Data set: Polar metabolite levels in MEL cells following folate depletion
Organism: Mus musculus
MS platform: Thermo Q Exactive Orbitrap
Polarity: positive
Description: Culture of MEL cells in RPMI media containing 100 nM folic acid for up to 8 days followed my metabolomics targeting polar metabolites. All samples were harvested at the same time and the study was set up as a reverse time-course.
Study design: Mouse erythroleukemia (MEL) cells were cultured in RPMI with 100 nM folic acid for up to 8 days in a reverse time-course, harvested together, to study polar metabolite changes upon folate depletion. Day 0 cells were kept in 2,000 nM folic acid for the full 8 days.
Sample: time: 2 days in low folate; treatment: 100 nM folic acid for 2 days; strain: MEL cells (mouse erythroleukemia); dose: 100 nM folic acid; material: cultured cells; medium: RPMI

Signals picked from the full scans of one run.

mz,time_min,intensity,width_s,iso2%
267.155,6.63,5.8e6,18,-
224.113,6.70,2.2e6,17,-
115.123,6.85,1.3e6,75,-
152.057,6.87,2.6e6,15,-
184.181,7.06,1.4e6,304,-
219.097,7.10,1.7e6,13,-
188.176,7.10,1.7e6,202,-
181.028,7.10,1.5e6,27,-
140.002,7.13,1.2e6,32,-
166.072,7.13,9.7e5,14,-
205.118,7.21,3.3e6,9,-
189.087,7.21,2.3e6,9,-
130.050,7.21,2.0e6,9,-
187.108,7.25,4.7e6,11,-
352.123,7.25,4.2e6,8,2
70.065,7.25,2.5e6,7,-
205.082,7.25,2.5e6,9,-
144.982,7.25,2.4e6,138,-
194.048,7.25,2.3e6,11,-
165.066,7.25,2.0e6,9,-
190.107,7.25,1.6e6,9,-
139.050,7.25,1.3e6,7,-
77.091,7.25,1.3e6,11,-
118.086,7.29,1.5e7,16,-
124.100,7.29,8.4e6,11,-
74.096,7.29,2.6e6,74,-
72.081,7.29,1.3e6,11,-
146.980,7.29,1.0e6,137,-
337.160,7.31,1.2e6,25,-
166.072,7.33,2.4e6,16,-
240.109,7.33,1.8e6,23,-
116.066,7.36,3.7e6,9,-
116.065,7.36,1.5e6,14,-
241.117,7.36,1.2e6,18,-
70.065,7.40,1.6e7,11,-
117.068,7.40,3.1e6,21,-
116.104,7.40,1.9e6,11,-
242.125,7.40,1.0e6,16,-
116.071,7.44,7.9e8,18,-
117.074,7.44,4.8e7,18,1
